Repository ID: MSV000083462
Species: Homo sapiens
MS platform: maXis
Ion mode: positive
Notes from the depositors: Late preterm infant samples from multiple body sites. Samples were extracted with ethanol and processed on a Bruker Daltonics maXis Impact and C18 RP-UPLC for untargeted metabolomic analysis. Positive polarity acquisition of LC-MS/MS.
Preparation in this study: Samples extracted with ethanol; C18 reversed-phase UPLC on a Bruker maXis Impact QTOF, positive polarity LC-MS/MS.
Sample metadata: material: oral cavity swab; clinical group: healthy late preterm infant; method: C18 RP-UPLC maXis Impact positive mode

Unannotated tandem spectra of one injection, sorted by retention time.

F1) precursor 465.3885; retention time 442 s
69.073 = 34; 71.089 = 133; 83.089 = 49; 85.103 = 258; 87.046 = 48; 89.062 = 999; 90.066 = 51; 111.119 = 65; 117.094 = 49; 125.137 = 38; 127.151 = 39; 133.089 = 951; 134.093 = 39; 177.115 = 360; 195.125 = 40; 239.151 = 91; 252.169 = 42; 274.184 = 69; 283.181 = 210; 289.173 = 37; 296.194 = 45; 318.211 = 45; 333.197 = 87; 375.208 = 35; 377.224 = 48; 421.360 = 32; 450.368 = 33; 463.314 = 126

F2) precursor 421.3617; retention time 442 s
69.074 = 42; 71.089 = 144; 85.104 = 308; 89.062 = 999; 99.119 = 46; 111.120 = 60; 133.089 = 848; 134.094 = 51; 151.097 = 49; 162.981 = 66; 177.118 = 220; 180.993 = 79; 195.129 = 115; 221.140 = 45; 239.152 = 225; 240.154 = 43; 252.171 = 61; 274.185 = 93; 277.098 = 38; 289.168 = 66; 387.226 = 48; 419.288 = 44

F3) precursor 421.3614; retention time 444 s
71.089 = 214; 85.104 = 429; 89.063 = 999; 97.101 = 41; 99.121 = 45; 105.073 = 49; 107.073 = 58; 111.119 = 40; 133.088 = 924; 134.093 = 46; 151.098 = 76; 161.067 = 38; 177.115 = 243; 180.994 = 143; 195.125 = 88; 239.154 = 306; 240.160 = 44; 252.173 = 68; 274.180 = 74; 289.167 = 72; 333.192 = 42; 375.209 = 42

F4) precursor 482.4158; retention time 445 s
71.088 = 45; 85.103 = 50; 89.062 = 199; 133.088 = 266; 137.002 = 433; 147.024 = 60; 177.115 = 127; 191.013 = 205; 193.066 = 50; 200.999 = 107; 219.009 = 999; 220.013 = 103; 237.021 = 92; 239.154 = 30; 275.073 = 64; 283.180 = 132; 293.083 = 74; 349.150 = 40; 465.388 = 60

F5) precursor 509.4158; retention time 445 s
71.088 = 84; 73.069 = 39; 85.103 = 210; 89.062 = 965; 90.066 = 47; 97.102 = 40; 99.121 = 35; 111.119 = 39; 113.135 = 52; 117.094 = 93; 127.150 = 68; 133.088 = 999; 134.092 = 85; 135.096 = 55; 177.116 = 507; 178.119 = 44; 183.214 = 95; 221.142 = 50; 239.154 = 73; 274.184 = 54; 283.179 = 74; 296.199 = 85; 327.207 = 93; 333.196 = 59; 340.224 = 58; 377.221 = 40; 507.280 = 47; 507.339 = 76

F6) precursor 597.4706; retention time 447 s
71.089 = 60; 85.104 = 179; 87.046 = 41; 89.062 = 593; 99.119 = 37; 113.135 = 65; 117.093 = 58; 127.151 = 55; 131.072 = 34; 133.088 = 999; 134.091 = 63; 141.166 = 34; 177.115 = 361; 183.214 = 92; 221.144 = 71; 271.267 = 46; 318.213 = 38; 362.243 = 58; 371.238 = 34; 384.254 = 98; 384.755 = 32; 415.260 = 53

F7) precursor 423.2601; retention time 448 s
134.987 = 104; 152.998 = 421; 162.982 = 330; 180.993 = 999; 181.996 = 43; 199.004 = 155; 237.057 = 46

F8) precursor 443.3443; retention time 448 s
177.031 = 9; 179.071 = 45; 180.993 = 8; 259.039 = 38; 277.050 = 7; 287.107 = 11; 315.103 = 50; 333.115 = 30; 343.172 = 12; 345.188 = 5; 371.166 = 12; 389.178 = 73; 390.179 = 7; 443.344 = 999

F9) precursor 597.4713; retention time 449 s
71.088 = 82; 85.104 = 151; 87.047 = 62; 89.062 = 651; 90.066 = 34; 99.119 = 48; 111.120 = 35; 113.134 = 72; 117.093 = 69; 127.151 = 70; 133.088 = 999; 134.092 = 80; 141.167 = 44; 177.115 = 434; 178.119 = 37; 183.214 = 150; 221.143 = 80; 263.242 = 32; 271.268 = 54; 281.258 = 37; 302.074 = 34; 384.254 = 216; 384.755 = 84; 385.257 = 40; 386.173 = 32; 415.265 = 49; 553.452 = 31

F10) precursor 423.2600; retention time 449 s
134.986 = 117; 152.997 = 456; 162.982 = 351; 180.993 = 999; 181.996 = 42; 199.004 = 150; 237.056 = 41

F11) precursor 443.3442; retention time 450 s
177.032 = 6; 179.071 = 34; 180.993 = 6; 259.039 = 28; 277.050 = 5; 287.108 = 7; 315.103 = 35; 333.114 = 22; 343.172 = 8; 371.168 = 9; 389.179 = 50; 390.182 = 6; 443.344 = 999

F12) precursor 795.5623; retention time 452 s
133.089 = 6; 445.244 = 5; 795.562 = 999

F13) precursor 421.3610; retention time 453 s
85.104 = 35; 89.062 = 110; 133.088 = 89; 134.986 = 102; 152.998 = 451; 162.982 = 347; 180.993 = 999; 181.995 = 34; 199.004 = 164; 237.055 = 42

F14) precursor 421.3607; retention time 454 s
89.062 = 134; 133.088 = 85; 134.986 = 105; 152.997 = 480; 162.982 = 330; 180.993 = 999; 199.004 = 159; 237.055 = 36

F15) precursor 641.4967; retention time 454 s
71.088 = 37; 85.104 = 125; 87.047 = 44; 89.062 = 749; 90.065 = 34; 113.135 = 58; 117.093 = 57; 127.152 = 55; 131.071 = 32; 133.088 = 999; 134.092 = 78; 141.166 = 35; 175.101 = 50; 177.115 = 465; 178.120 = 41; 183.213 = 137; 221.142 = 60; 265.165 = 42; 315.290 = 31; 325.204 = 59; 337.112 = 48; 340.228 = 42; 459.287 = 59; 575.430 = 42; 592.396 = 49; 638.434 = 45; 639.424 = 32

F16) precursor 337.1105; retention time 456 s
105.033 = 51; 163.030 = 65; 181.040 = 55; 207.058 = 90; 215.029 = 60; 227.104 = 50; 233.071 = 61; 249.123 = 56; 251.081 = 95; 277.102 = 79; 321.129 = 100; 337.110 = 999

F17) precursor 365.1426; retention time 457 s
105.035 = 90; 126.045 = 81; 230.158 = 57; 337.207 = 54; 362.745 = 128; 365.143 = 999

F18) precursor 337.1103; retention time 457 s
105.034 = 58; 107.088 = 53; 207.056 = 87; 233.075 = 49; 251.092 = 51; 298.276 = 49; 318.208 = 56; 337.111 = 999

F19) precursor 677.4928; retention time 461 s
184.077 = 16; 337.110 = 200; 338.113 = 41; 365.142 = 409; 366.144 = 79; 675.471 = 12; 677.494 = 999

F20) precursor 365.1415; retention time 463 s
105.035 = 39; 243.100 = 58; 335.200 = 52; 363.243 = 32; 365.141 = 999

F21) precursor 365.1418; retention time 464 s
180.992 = 55; 215.023 = 41; 243.106 = 86; 365.141 = 999

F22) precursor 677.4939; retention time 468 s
337.110 = 186; 338.114 = 27; 365.142 = 401; 366.145 = 69; 677.493 = 999

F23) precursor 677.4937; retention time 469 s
337.110 = 245; 338.113 = 37; 365.141 = 539; 366.144 = 89; 677.494 = 999

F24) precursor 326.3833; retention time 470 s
85.104 = 6; 184.208 = 20; 186.193 = 9; 186.224 = 196; 187.227 = 23; 326.383 = 999

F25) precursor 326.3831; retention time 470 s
184.209 = 17; 186.225 = 207; 187.226 = 20; 326.383 = 999

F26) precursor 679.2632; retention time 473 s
337.110 = 504; 338.111 = 93; 365.141 = 999; 366.145 = 277; 367.148 = 41; 677.494 = 597

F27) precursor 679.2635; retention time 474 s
337.110 = 461; 338.112 = 108; 365.142 = 999; 366.144 = 201; 677.492 = 831

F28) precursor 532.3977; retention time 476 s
87.046 = 167; 115.077 = 98; 117.093 = 178; 175.135 = 115; 233.118 = 146; 235.130 = 142; 329.247 = 87; 529.374 = 560; 530.324 = 87; 530.374 = 416; 532.397 = 999

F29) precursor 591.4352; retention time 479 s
411.369 = 999; 412.372 = 285; 413.374 = 42; 429.378 = 32; 589.439 = 734; 591.441 = 52

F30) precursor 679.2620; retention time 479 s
337.109 = 450; 338.113 = 92; 365.141 = 999; 366.144 = 244; 367.150 = 44; 677.491 = 519

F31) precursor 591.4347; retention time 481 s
411.368 = 999; 412.371 = 299; 413.377 = 44; 429.379 = 44; 589.437 = 433; 591.441 = 48

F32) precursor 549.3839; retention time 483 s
115.077 = 13; 337.108 = 87; 545.417 = 17; 546.415 = 368; 547.371 = 73; 547.416 = 131; 549.384 = 999

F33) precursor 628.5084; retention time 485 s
89.063 = 836; 117.092 = 200; 133.088 = 999; 137.131 = 144; 163.078 = 137; 175.098 = 138; 177.115 = 880; 279.235 = 222; 285.280 = 179; 317.209 = 149; 333.173 = 172; 337.107 = 286; 337.207 = 177; 611.486 = 353; 625.044 = 376; 625.427 = 277; 628.505 = 320

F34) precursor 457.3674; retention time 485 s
109.104 = 53; 121.104 = 65; 123.119 = 46; 133.102 = 50; 135.121 = 81; 137.133 = 44; 149.135 = 35; 161.134 = 56; 173.098 = 31; 173.136 = 47; 175.149 = 73; 187.147 = 60; 189.168 = 50; 193.161 = 39; 215.147 = 32; 257.225 = 34; 403.342 = 51; 419.337 = 54; 421.353 = 450; 422.357 = 197; 423.361 = 47; 437.346 = 192; 438.348 = 38; 439.361 = 173; 440.359 = 80; 455.358 = 999

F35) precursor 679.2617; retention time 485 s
337.109 = 483; 338.112 = 97; 365.141 = 999; 366.145 = 180; 677.489 = 116

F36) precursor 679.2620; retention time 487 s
337.109 = 464; 338.112 = 98; 365.141 = 999; 366.143 = 214; 677.486 = 82

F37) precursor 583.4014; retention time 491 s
117.092 = 21; 133.087 = 24; 157.104 = 14; 227.125 = 14; 313.203 = 14; 317.176 = 16; 337.108 = 18; 389.250 = 20; 447.302 = 18; 483.378 = 19; 505.348 = 14; 537.316 = 14; 558.021 = 15; 580.385 = 14; 581.402 = 27; 583.402 = 999

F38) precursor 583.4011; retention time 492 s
152.997 = 48; 162.979 = 52; 180.991 = 250; 182.995 = 35; 199.003 = 41; 208.011 = 35; 216.992 = 55; 219.002 = 30; 235.003 = 177; 236.006 = 62; 237.054 = 38; 244.986 = 96; 245.992 = 59; 246.994 = 29; 262.997 = 483; 264.001 = 236; 265.003 = 77; 319.063 = 66; 320.065 = 45; 337.111 = 33; 375.131 = 29; 393.140 = 28; 394.135 = 34; 450.202 = 35; 535.297 = 35; 558.031 = 29; 581.411 = 53; 583.402 = 999

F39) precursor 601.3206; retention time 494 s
159.022 = 11; 177.031 = 29; 179.069 = 109; 197.080 = 12; 259.037 = 122; 260.041 = 12; 315.101 = 377; 316.103 = 47; 371.129 = 14; 427.191 = 17; 443.186 = 36; 471.181 = 99; 472.186 = 21; 489.197 = 14; 499.250 = 104; 500.256 = 26; 501.266 = 40; 527.246 = 151; 528.247 = 44; 545.257 = 157; 546.260 = 50; 599.459 = 26; 601.320 = 999

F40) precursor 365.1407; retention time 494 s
105.035 = 84; 243.102 = 113; 365.140 = 999

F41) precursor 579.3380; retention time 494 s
152.996 = 65; 162.980 = 66; 180.991 = 460; 199.001 = 89; 216.991 = 67; 219.008 = 70; 235.003 = 347; 237.054 = 84; 244.987 = 187; 262.998 = 999; 264.002 = 87; 281.008 = 37; 293.120 = 34; 319.062 = 148; 375.124 = 44; 393.137 = 51; 449.200 = 71

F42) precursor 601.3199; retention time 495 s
159.020 = 12; 177.030 = 23; 179.070 = 110; 180.073 = 11; 241.027 = 15; 259.036 = 129; 260.040 = 12; 315.101 = 355; 316.104 = 40; 369.113 = 11; 371.126 = 12; 427.191 = 13; 443.187 = 33; 471.182 = 91; 472.184 = 18; 489.192 = 12; 499.250 = 102; 500.253 = 29; 501.265 = 37; 527.245 = 148; 528.250 = 37; 545.256 = 167; 546.260 = 45; 601.320 = 999

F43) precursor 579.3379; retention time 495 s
152.996 = 54; 162.980 = 78; 180.991 = 456; 191.012 = 30; 199.002 = 103; 216.992 = 66; 219.007 = 78; 235.002 = 315; 237.054 = 96; 244.987 = 174; 262.998 = 999; 264.001 = 93; 281.009 = 35; 291.066 = 32; 319.061 = 151; 337.071 = 32; 375.125 = 53; 393.135 = 47; 449.201 = 66

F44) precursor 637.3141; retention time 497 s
147.118 = 62; 239.049 = 42; 337.027 = 229; 393.091 = 321; 394.095 = 50; 469.122 = 44; 525.188 = 286; 526.190 = 87; 581.251 = 999; 582.254 = 328; 583.257 = 57; 637.315 = 412

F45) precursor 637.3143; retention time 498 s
147.118 = 69; 239.048 = 37; 337.027 = 255; 338.031 = 32; 393.091 = 345; 394.094 = 64; 469.122 = 46; 525.188 = 310; 526.189 = 87; 581.250 = 999; 582.254 = 315; 583.258 = 60; 637.314 = 388

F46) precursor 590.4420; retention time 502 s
87.046 = 101; 99.082 = 131; 101.098 = 51; 108.089 = 90; 115.077 = 46; 117.092 = 212; 137.110 = 65; 143.032 = 77; 157.123 = 156; 171.030 = 65; 175.132 = 152; 180.991 = 132; 209.056 = 76; 227.096 = 59; 233.088 = 45; 233.176 = 47; 245.106 = 49; 323.145 = 58; 379.210 = 100; 397.228 = 82; 411.368 = 56; 533.250 = 46; 587.420 = 999; 587.900 = 54; 588.422 = 383; 590.435 = 77

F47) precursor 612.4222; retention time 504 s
117.093 = 23; 179.068 = 11; 180.989 = 24; 259.036 = 15; 267.156 = 9; 269.136 = 15; 275.031 = 15; 283.265 = 21; 313.201 = 9; 315.101 = 45; 317.176 = 45; 331.215 = 11; 389.173 = 16; 389.260 = 26; 447.295 = 12; 505.336 = 13; 543.235 = 16; 561.251 = 23; 563.384 = 12; 609.344 = 41; 609.413 = 38; 610.344 = 16; 610.420 = 11; 610.848 = 9; 612.423 = 999

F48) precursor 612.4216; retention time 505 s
87.046 = 15; 117.092 = 23; 175.132 = 16; 177.113 = 15; 179.068 = 15; 180.993 = 17; 189.161 = 14; 255.155 = 14; 259.030 = 13; 269.141 = 27; 275.030 = 14; 277.218 = 12; 279.234 = 16; 313.197 = 13; 315.101 = 27; 317.178 = 26; 331.216 = 17; 371.235 = 13; 447.300 = 26; 505.339 = 21; 561.238 = 18; 563.334 = 11; 563.383 = 18; 609.347 = 62; 609.410 = 38; 609.924 = 16; 610.355 = 30; 612.423 = 999

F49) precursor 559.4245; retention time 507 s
87.043 = 15; 133.089 = 25; 165.091 = 15; 261.150 = 18; 519.321 = 20; 520.315 = 19; 557.406 = 17; 559.425 = 999

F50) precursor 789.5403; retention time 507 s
184.075 = 50; 309.280 = 23; 310.285 = 30; 337.106 = 124; 365.140 = 25; 445.241 = 62; 475.333 = 42; 476.322 = 20; 477.344 = 22; 605.548 = 25; 786.039 = 20; 787.426 = 19; 787.489 = 29; 787.532 = 39; 787.566 = 52; 789.544 = 999

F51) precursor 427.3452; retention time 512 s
95.087 = 51; 427.344 = 999
